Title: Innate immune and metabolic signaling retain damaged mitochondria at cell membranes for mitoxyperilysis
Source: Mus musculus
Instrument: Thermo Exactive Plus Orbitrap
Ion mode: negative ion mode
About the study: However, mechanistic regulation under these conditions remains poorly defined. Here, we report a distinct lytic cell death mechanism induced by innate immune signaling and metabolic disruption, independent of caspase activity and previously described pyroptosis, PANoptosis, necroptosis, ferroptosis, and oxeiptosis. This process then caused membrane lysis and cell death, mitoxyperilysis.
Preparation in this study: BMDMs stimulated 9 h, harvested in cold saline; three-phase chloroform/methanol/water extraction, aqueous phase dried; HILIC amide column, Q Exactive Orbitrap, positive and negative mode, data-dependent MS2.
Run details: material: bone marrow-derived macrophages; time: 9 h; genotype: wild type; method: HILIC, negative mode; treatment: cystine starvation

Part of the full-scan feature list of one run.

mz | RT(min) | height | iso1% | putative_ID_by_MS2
737.5390 | 10.80 | 5.7e6 | 41 |
857.5228 | 10.80 | 2.1e6 | 50 |
786.5324 | 10.80 | 2.1e6 | 47 |
436.2834 | 10.84 | 1.0e7 | 23 | C21H43NO6P-
788.5480 | 10.84 | 5.4e6 | 47 |
760.5171 | 10.84 | 4.1e6 | 43 | C40H76NO10P [M-H]-
60.0166 | 10.84 | 1.7e6 | - |
859.5389 | 10.84 | 1.4e6 | 47 |
558.3337 | 10.88 | 8.1e6 | 27 |
861.5541 | 10.88 | 5.4e6 | 46 | PI 36:2, C45H83O13P [M-H]-
582.3780 | 10.88 | 1.2e6 | 33 | LPC 18:0, C26H54NO7P [M+CH3COO]-
556.3182 | 10.92 | 3.3e6 | 26 |
835.5366 | 10.96 | 1.6e6 | 49 | PI 34:1, C43H81O13P [M-H]-
164.8394 | 10.96 | 1.2e6 | - |
530.3013 | 11.00 | 1.3e7 | 26 |
178.0511 | 11.00 | 5.5e6 | 8 |
554.3469 | 11.00 | 1.8e6 | 27 |
309.0914 | 11.00 | 1.4e6 | 12 | C14H17N2O4S-
480.3094 | 11.05 | 7.0e6 | 25 |
243.1349 | 11.09 | 5.0e6 | 11 |
478.2937 | 11.09 | 2.1e6 | 23 |
516.3221 | 11.09 | 1.6e6 | 25 |
181.0507 | 11.13 | 5.6e6 | 8 |
464.3145 | 11.17 | 1.3e6 | 23 | C23H47NO6P-
452.2782 | 11.21 | 2.1e6 | 22 | LPE 16:0, C21H44NO7P [M-H]-
558.3338 | 11.21 | 2.1e6 | 24 |
462.2989 | 11.21 | 2.0e6 | 23 |
436.2833 | 11.29 | 3.4e6 | 22 | C21H43NO6P-
621.3062 | 11.29 | 1.8e6 | 28 | LPI 20:3, C29H51O12P [M-H]-
190.0544 | 11.37 | 1.2e7 | 8 | N-acetyl-dl-methionine, C7H13NO3S [M-H]-
619.2905 | 11.37 | 3.7e6 | 31 | LPI 20:4, C29H49O12P [M-H]-
530.3012 | 11.37 | 3.3e6 | 24 |
597.3048 | 11.42 | 2.9e6 | 29 | LPI 18:1, C27H51O12P [M-H]-
480.3093 | 11.42 | 2.2e6 | 23 |
286.0711 | 11.42 | 1.5e6 | 7 |
599.3202 | 11.66 | 1.1e7 | 31 | LPI 18:0, C27H53O12P [M-H]-
619.2903 | 11.66 | 1.3e6 | 33 |
597.3046 | 11.70 | 3.3e6 | 29 |
261.0912 | 11.74 | 3.1e6 | 9 | C10H17N2O4S-
311.1400 | 11.78 | 3.2e6 | 16 | C18H20N2O3 [M-H]-
454.1108 | 11.82 | 1.4e6 | 22 |
135.0312 | 11.94 | 6.2e7 | 6 |
171.0079 | 11.94 | 3.9e6 | 5 | C5H4ClN4O-
279.0387 | 11.98 | 2.5e8 | 10 |
243.0620 | 11.98 | 5.2e7 | 8 |
111.0200 | 11.98 | 3.7e6 | 4 |
280.0364 | 11.98 | 1.2e6 | - |
277.1556 | 12.14 | 1.3e7 | 12 |
134.0472 | 12.21 | 3.4e7 | 5 |
326.1105 | 12.21 | 1.8e7 | 12 |
266.0892 | 12.21 | 1.2e7 | 9 |
302.0660 | 12.25 | 5.4e8 | 11 |
303.0642 | 12.25 | 7.5e6 | - |
261.0912 | 12.25 | 5.1e6 | 9 | C10H17N2O4S-
305.0603 | 12.25 | 2.0e6 | - |
117.0193 | 12.29 | 4.2e6 | 4 |
364.1068 | 12.29 | 1.4e6 | 13 |
251.0784 | 12.41 | 3.5e6 | 8 |
89.0242 | 12.45 | 2.1e7 | 3 |
151.0262 | 12.49 | 2.8e7 | - |
524.2987 | 12.49 | 1.2e6 | 24 | LPS 18:0, C24H48NO9P [M-H]-
619.2904 | 12.62 | 2.6e6 | 30 | LPI 20:4, C29H49O12P [M-H]-
152.0295 | 12.62 | 1.7e6 | 1 |
597.3047 | 12.66 | 1.8e6 | - | LPI 18:1, C27H51O12P [M-H]-
218.1033 | 12.70 | 3.7e7 | 10 | pantothenic acid, C9H17NO5 [M-H]-
254.0799 | 12.70 | 1.7e6 | - | C9H17NO5 [M+Cl]-
157.0367 | 12.74 | 1.6e7 | 4 | C4H5N4O3-
599.3205 | 12.78 | 5.5e6 | 28 | LPI 18:0, C27H53O12P [M-H]-
597.3049 | 12.86 | 2.0e6 | 30 | LPI 18:1, C27H51O12P [M-H]-
316.1667 | 12.86 | 1.3e6 | 14 |
277.1556 | 12.99 | 1.1e7 | 16 | C15H21N2O3-
134.8654 | 13.07 | 3.0e6 | - |
164.8392 | 13.07 | 1.8e6 | - |
263.1400 | 13.11 | 2.3e6 | - |
243.1712 | 13.23 | 3.6e7 | - | C12H23N2O3-
279.1478 | 13.23 | 2.2e6 | 13 |
135.0311 | 13.27 | 6.0e6 | 4 |
268.0713 | 13.27 | 3.6e6 | - |
295.1120 | 13.27 | 1.5e6 | 15 |
244.1746 | 13.43 | 4.6e6 | 4 |
557.3309 | 13.47 | 3.8e6 | 27 | C25H45N6O8-
334.1229 | 13.51 | 2.2e6 | 16 |
267.0732 | 13.59 | 4.1e8 | 11 |
303.0501 | 13.59 | 8.6e7 | 11 |
135.0311 | 13.59 | 5.8e6 | - |
164.8369 | 13.59 | 3.5e6 | - |
164.8364 | 13.66 | 3.8e6 | - |
261.1278 | 13.66 | 2.7e6 | 10 | C11H21N2O3S-
164.8391 | 13.74 | 6.6e6 | - |
327.1350 | 13.78 | 1.5e7 | 20 |
174.0458 | 13.78 | 1.3e7 | 4 |
178.0399 | 13.78 | 1.4e6 | - |
363.1117 | 13.78 | 1.3e6 | 17 |
134.8653 | 13.82 | 4.5e6 | - |
266.0893 | 13.86 | 1.4e6 | - |
166.8354 | 13.95 | 4.8e6 | - |
263.1398 | 13.99 | 9.1e6 | 15 | Valylphenylalanine, C14H20N2O3 [M-H]-
293.1505 | 14.03 | 6.0e6 | 14 |
302.1509 | 14.03 | 5.8e6 | 15 |
796.9123 | 14.15 | 3.0e6 | 83 |
203.0826 | 14.19 | 4.4e6 | 8 | Tryptophan, C11H12N2O2 [M-H]-
136.8631 | 14.19 | 1.2e6 | - |
229.1556 | 14.23 | 4.8e7 | 11 | C11H21N2O3-
261.1276 | 14.23 | 6.8e6 | 10 |
92.9279 | 14.23 | 4.3e6 | - |
130.8893 | 14.23 | 3.8e6 | 8 |
128.8922 | 14.23 | 3.3e6 | 9 |
94.9250 | 14.23 | 2.9e6 | - |
265.1321 | 14.23 | 2.1e6 | 10 |
164.0718 | 14.27 | 2.2e7 | 8 |
146.8668 | 14.27 | 3.2e6 | - |
144.8698 | 14.27 | 2.8e6 | - |
293.1505 | 14.39 | 4.6e6 | 13 |
830.9611 | 14.39 | 1.5e6 | 89 |
817.9535 | 14.39 | 1.3e6 | 99 |
166.8353 | 14.42 | 2.6e7 | - |
130.0874 | 14.42 | 1.1e7 | 5 | C6H12NO2-
775.9071 | 14.42 | 7.9e6 | 85 |
168.8322 | 14.42 | 6.2e6 | - |
256.0591 | 14.42 | 1.7e6 | 7 |
164.8377 | 14.46 | 7.3e7 | - |
159.8453 | 14.46 | 1.5e7 | - |
163.8396 | 14.46 | 7.5e6 | - |
165.8371 | 14.46 | 1.7e6 | - |
263.0968 | 14.46 | 1.2e6 | 10 |
278.0547 | 14.50 | 1.1e7 | 8 |
108.9020 | 14.66 | 1.2e8 | - |
110.8991 | 14.66 | 9.4e7 | - |
112.8963 | 14.66 | 2.0e7 | - |
332.6968 | 14.66 | 1.5e7 | - |
258.7640 | 14.66 | 1.2e7 | - |
334.6940 | 14.66 | 1.2e7 | - |
184.8317 | 14.66 | 8.8e6 | - |
256.7669 | 14.66 | 8.2e6 | - |
182.8345 | 14.66 | 7.8e6 | - |
260.7612 | 14.66 | 7.3e6 | - |
330.6996 | 14.66 | 7.1e6 | - |
336.6913 | 14.66 | 4.8e6 | - |
406.6293 | 14.66 | 3.7e6 | - |
482.5589 | 14.66 | 3.6e6 | - |
408.6265 | 14.66 | 3.3e6 | - |
480.5616 | 14.66 | 3.1e6 | - |
556.4923 | 14.66 | 2.7e6 | - |
484.5561 | 14.66 | 2.5e6 | - |
186.8287 | 14.66 | 2.5e6 | - |
558.4895 | 14.66 | 2.2e6 | - |
410.6238 | 14.66 | 2.0e6 | - |
554.4951 | 14.66 | 2.0e6 | - |
632.4229 | 14.66 | 1.7e6 | - |
262.7584 | 14.66 | 1.5e6 | - |
630.4258 | 14.66 | 1.5e6 | - |
404.6321 | 14.66 | 1.4e6 | - |
706.3566 | 14.66 | 1.2e6 | - |
478.5644 | 14.66 | 1.2e6 | - |
486.5534 | 14.66 | 1.2e6 | - |
132.8679 | 14.78 | 5.5e6 | - |
130.0874 | 14.78 | 4.3e6 | 3 |
256.0591 | 14.78 | 2.6e6 | 8 |
227.1400 | 14.78 | 1.5e6 | 11 |
775.9075 | 14.78 | 1.2e6 | 92 |
162.8397 | 14.82 | 1.6e8 | - |
160.8422 | 14.82 | 1.4e8 | - |
164.8374 | 14.82 | 8.5e7 | - |
166.8353 | 14.82 | 2.6e7 | - |
161.8424 | 14.82 | 1.7e7 | - |
159.8453 | 14.82 | 1.5e7 | - |
282.0842 | 14.82 | 1.3e7 | 9 |
318.0610 | 14.82 | 8.6e6 | - |
163.8395 | 14.82 | 8.5e6 | - |
158.8469 | 14.82 | 8.4e6 | - |
168.8322 | 14.82 | 6.1e6 | - |
146.8668 | 14.82 | 2.7e6 | - |
144.8698 | 14.82 | 2.4e6 | - |
130.8893 | 14.82 | 1.9e6 | - |
165.8370 | 14.82 | 1.5e6 | - |
166.0179 | 14.82 | 1.5e6 | 4 |
61.9878 | 14.82 | 1.5e6 | - |
320.0580 | 14.86 | 2.8e6 | - |
75.0084 | 14.86 | 1.5e6 | - |
117.0193 | 14.86 | 1.4e6 | - |
560.5915 | 14.93 | 8.1e6 | - |
792.4287 | 14.93 | 2.5e6 | 18 |
556.5974 | 14.93 | 1.8e6 | - |
566.5825 | 14.93 | 1.4e6 | - |
647.5301 | 15.05 | 1.3e6 | - |
794.4256 | 15.09 | 3.1e6 | - |
648.5286 | 15.09 | 1.7e6 | - |
798.4197 | 15.09 | 1.6e6 | - |
649.5272 | 15.09 | 1.5e6 | - |
562.5886 | 15.13 | 7.2e6 | - |
558.5945 | 15.13 | 5.7e6 | - |
564.5856 | 15.13 | 3.6e6 | - |
92.9279 | 15.16 | 3.1e8 | - |
94.9249 | 15.16 | 2.1e8 | - |
268.8007 | 15.16 | 1.1e8 | - |
270.7977 | 15.16 | 7.0e7 | - |
266.8037 | 15.16 | 6.5e7 | - |
152.8837 | 15.16 | 4.0e7 | - |
150.8867 | 15.16 | 3.9e7 | - |
96.9220 | 15.16 | 3.5e7 | - |
210.8423 | 15.16 | 2.7e7 | - |
272.7948 | 15.16 | 2.3e7 | - |
208.8452 | 15.16 | 2.1e7 | - |
326.7595 | 15.16 | 2.0e7 | - |
328.7566 | 15.16 | 1.7e7 | - |
154.8808 | 15.16 | 1.3e7 | - |
212.8394 | 15.16 | 1.3e7 | - |
324.7624 | 15.16 | 1.0e7 | - |
330.7535 | 15.16 | 6.0e6 | - |
274.7917 | 15.16 | 3.0e6 | - |
214.8363 | 15.16 | 2.1e6 | - |
818.4699 | 15.16 | 1.4e6 | - |
332.7505 | 15.16 | 1.2e6 | - |
522.6820 | 15.16 | 1.2e6 | - |
292.8453 | 15.20 | 5.0e7 | - |
290.8482 | 15.20 | 3.7e7 | - |
294.8424 | 15.20 | 2.3e7 | - |
184.8865 | 15.20 | 1.8e7 | 3 |
208.9310 | 15.20 | 1.4e7 | 2 |
352.8010 | 15.20 | 6.3e6 | - |
468.7180 | 15.20 | 5.5e6 | - |
466.7209 | 15.20 | 5.3e6 | - |
584.6358 | 15.20 | 4.9e6 | - |
296.8392 | 15.20 | 4.4e6 | - |
526.6761 | 15.20 | 4.4e6 | - |
586.6327 | 15.20 | 4.0e6 | - |
582.6387 | 15.20 | 3.9e6 | - |
524.6790 | 15.20 | 3.4e6 | - |
410.7596 | 15.20 | 3.2e6 | - |
528.6732 | 15.20 | 2.8e6 | - |
470.7151 | 15.20 | 2.6e6 | - |
464.7239 | 15.20 | 2.1e6 | - |
588.6298 | 15.20 | 1.8e6 | - |
642.5953 | 15.20 | 1.8e6 | 18 |
406.7655 | 15.20 | 1.7e6 | - |
278.8294 | 15.20 | 1.6e6 | - |
188.8805 | 15.20 | 1.6e6 | - |
700.5553 | 15.20 | 1.6e6 | - |
580.6417 | 15.20 | 1.5e6 | - |
702.5525 | 15.20 | 1.3e6 | - |
251.1035 | 15.20 | 1.3e6 | - |
412.7565 | 15.20 | 1.2e6 | - |
314.8928 | 15.24 | 2.9e7 | - |
316.8898 | 15.24 | 2.7e7 | - |
232.8896 | 15.24 | 1.6e7 | - |
234.8867 | 15.24 | 1.5e7 | - |
374.8486 | 15.24 | 1.4e7 | - |
372.8515 | 15.24 | 1.0e7 | - |
232.9753 | 15.24 | 8.8e6 | - |
396.8959 | 15.24 | 8.5e6 | - |
174.9311 | 15.24 | 8.4e6 | - |
318.8868 | 15.24 | 8.1e6 | - |
398.8929 | 15.24 | 8.0e6 | - |
376.8455 | 15.24 | 6.7e6 | - |
176.9281 | 15.24 | 5.0e6 | - |
432.8070 | 15.24 | 4.6e6 | - |
236.8837 | 15.24 | 4.4e6 | - |
400.8898 | 15.24 | 2.9e6 | - |
102.9568 | 15.24 | 2.2e6 | - |
300.8769 | 15.24 | 1.3e6 | - |
302.8740 | 15.24 | 1.3e6 | - |
116.9725 | 15.27 | 1.3e8 | 1 |
338.9374 | 15.27 | 3.2e7 | - |
420.9404 | 15.27 | 2.3e7 | 8 |
198.9756 | 15.27 | 2.1e7 | 3 |
340.9344 | 15.27 | 2.0e7 | 6 |
256.9341 | 15.27 | 1.5e7 | 4 |
502.9431 | 15.27 | 1.1e7 | 10 |
584.9468 | 15.27 | 8.5e6 | - |
478.8986 | 15.27 | 3.5e6 | - |
230.0467 | 15.27 | 3.2e6 | - |
480.8957 | 15.27 | 3.2e6 | - |
348.9661 | 15.27 | 2.2e6 | - |
134.8650 | 15.27 | 1.9e6 | - |
424.9344 | 15.27 | 1.9e6 | - |
266.9628 | 15.27 | 1.6e6 | - |
206.0024 | 15.27 | 1.2e6 | - |
362.9818 | 15.31 | 6.6e7 | 8 |
280.9785 | 15.31 | 4.9e7 | 5 |
444.9848 | 15.31 | 4.4e7 | 9 |
526.9873 | 15.31 | 2.7e7 | 11 |
608.9910 | 15.31 | 1.9e7 | 13 |
127.0013 | 15.31 | 6.9e6 | - |
132.8679 | 15.31 | 4.0e6 | - |
373.0106 | 15.31 | 3.8e6 | 10 |
291.0072 | 15.31 | 3.0e6 | 11 |
231.1349 | 15.31 | 3.0e6 | - |
125.9003 | 15.31 | 2.1e6 | - |
830.9582 | 15.31 | 1.7e6 | 37 |
89.0243 | 15.31 | 1.5e6 | - |
215.0328 | 15.31 | 1.5e6 | - |
313.1381 | 15.31 | 1.4e6 | - |
148.0438 | 15.31 | 1.2e6 | - |
209.0043 | 15.31 | 1.2e6 | - |
690.9966 | 15.35 | 1.2e7 | 18 |
773.0006 | 15.35 | 5.1e6 | 23 |
123.9021 | 15.35 | 3.9e6 | - |
201.1245 | 15.35 | 2.7e6 | - |
537.0160 | 15.35 | 2.5e6 | 15 |
125.8991 | 15.35 | 1.2e6 | - |
855.0046 | 15.39 | 3.2e6 | 29 |
455.0133 | 15.39 | 2.9e6 | 12 |
244.1301 | 15.39 | 1.5e6 | - |
478.9842 | 15.42 | 4.5e6 | 16 |
217.1193 | 15.50 | 7.9e6 | 9 |
187.1089 | 15.50 | 5.4e6 | 7 |
299.1224 | 15.50 | 3.6e6 | - |
269.1116 | 15.50 | 2.4e6 | - |
381.1257 | 15.50 | 1.6e6 | - |
463.1283 | 15.50 | 1.3e6 | - |
198.0748 | 15.57 | 3.8e7 | 6 |
116.0717 | 15.57 | 2.6e7 | 4 |
362.0809 | 15.57 | 9.7e6 | 11 |
444.0839 | 15.57 | 9.1e6 | 14 |
526.0864 | 15.57 | 7.0e6 | 14 |
280.0777 | 15.57 | 5.8e6 | 7 |
201.1245 | 15.57 | 5.7e6 | 6 |
262.0694 | 15.57 | 5.7e6 | 8 |
608.0901 | 15.57 | 5.1e6 | 17 |
690.0959 | 15.57 | 4.1e6 | 18 |
772.0998 | 15.57 | 2.7e6 | 23 |
174.0303 | 15.57 | 2.7e6 | - |
283.1273 | 15.57 | 2.6e6 | - |
231.1349 | 15.57 | 2.2e6 | - |
612.0653 | 15.57 | 1.6e6 | 18 |
448.0576 | 15.57 | 1.5e6 | - |
366.0548 | 15.57 | 1.3e6 | - |
530.0601 | 15.57 | 1.3e6 | 24 |
313.1379 | 15.57 | 1.2e6 | - |
180.0667 | 15.61 | 2.4e7 | - | Tyrosine, C9H11NO3 [M-H]-
263.0681 | 15.61 | 8.1e6 | - |
427.0743 | 15.61 | 2.0e6 | - |
591.0804 | 15.61 | 1.8e6 | - |
755.9911 | 15.61 | 1.7e6 | - |
509.0771 | 15.61 | 1.5e6 | - |
673.0850 | 15.61 | 1.4e6 | - |
284.0514 | 15.61 | 1.4e6 | - |
124.0074 | 15.65 | 4.3e8 | 2 |
206.0104 | 15.65 | 1.1e8 | 4 |
271.0038 | 15.65 | 3.9e7 | 3 |
370.0167 | 15.65 | 3.9e7 | 7 |
452.0196 | 15.65 | 3.4e7 | 10 |
534.0220 | 15.65 | 2.9e7 | 13 |
616.0275 | 15.65 | 2.4e7 | 15 |
288.0134 | 15.65 | 2.0e7 | 5 |
698.0313 | 15.65 | 1.7e7 | 17 |
780.0352 | 15.65 | 1.2e7 | 21 |
181.9661 | 15.65 | 9.8e6 | - |
435.0101 | 15.65 | 6.7e6 | - |
517.0125 | 15.65 | 6.0e6 | - |
599.0163 | 15.65 | 5.6e6 | - |
681.0221 | 15.65 | 5.0e6 | - |
862.0393 | 15.65 | 4.0e6 | 25 |
763.0260 | 15.65 | 3.7e6 | - |
509.9777 | 15.65 | 3.1e6 | - |
427.9751 | 15.65 | 2.8e6 | - |
845.0299 | 15.65 | 2.7e6 | - |
591.9815 | 15.65 | 2.6e6 | 14 |
125.0067 | 15.65 | 2.6e6 | - |
183.9631 | 15.65 | 2.5e6 | - |
353.0070 | 15.65 | 2.3e6 | - |
673.9874 | 15.65 | 2.2e6 | - |
345.9720 | 15.65 | 2.2e6 | - |
181.0718 | 15.69 | 5.5e7 | 5 | C6H14O6 [M-H]-
217.0484 | 15.69 | 1.9e6 | - |
196.0591 | 15.80 | 4.0e6 | 5 |
114.0560 | 15.80 | 2.6e6 | - |
60.0166 | 15.80 | 1.8e6 | - |
524.0706 | 15.80 | 1.5e6 | - |
606.0743 | 15.80 | 1.4e6 | 17 |
442.0682 | 15.80 | 1.3e6 | 21 |
360.0653 | 15.80 | 1.3e6 | - |
258.1457 | 15.87 | 2.4e6 | - |
701.0251 | 15.87 | 1.4e6 | 26 |
387.0262 | 15.91 | 2.6e8 | 11 |
305.0230 | 15.91 | 2.3e8 | - |
469.0290 | 15.91 | 2.0e8 | 13 |
633.0368 | 15.91 | 9.6e7 | - |
715.0406 | 15.91 | 7.2e7 | 19 |
552.0347 | 15.91 | 2.5e7 | 21 |
635.0416 | 15.91 | 3.6e6 | 23 |
880.0518 | 15.91 | 3.2e6 | - |
187.1088 | 15.91 | 1.9e6 | - |
619.0213 | 15.91 | 1.7e6 | - |
269.1116 | 15.91 | 1.2e6 | - |
172.0363 | 15.99 | 5.2e6 | - |
60.0166 | 15.99 | 1.6e6 | - |
879.0484 | 16.03 | 1.2e7 | - |
217.1193 | 16.03 | 6.7e6 | 8 | C9H17N2O4-
299.1224 | 16.03 | 3.8e6 | - |
551.0313 | 16.07 | 1.5e8 | - |
797.0445 | 16.07 | 2.3e7 | 24 |
306.0264 | 16.07 | 2.0e7 | 15 |
634.0401 | 16.07 | 1.7e7 | - |
224.0233 | 16.07 | 6.6e6 | - |
245.0430 | 16.07 | 5.4e6 | 5 | C6H14O8P-
838.0476 | 16.07 | 1.2e6 | 52 |
259.0699 | 16.14 | 1.3e6 | - |
647.1080 | 16.18 | 2.9e7 | - |
729.1120 | 16.18 | 2.4e7 | 23 |
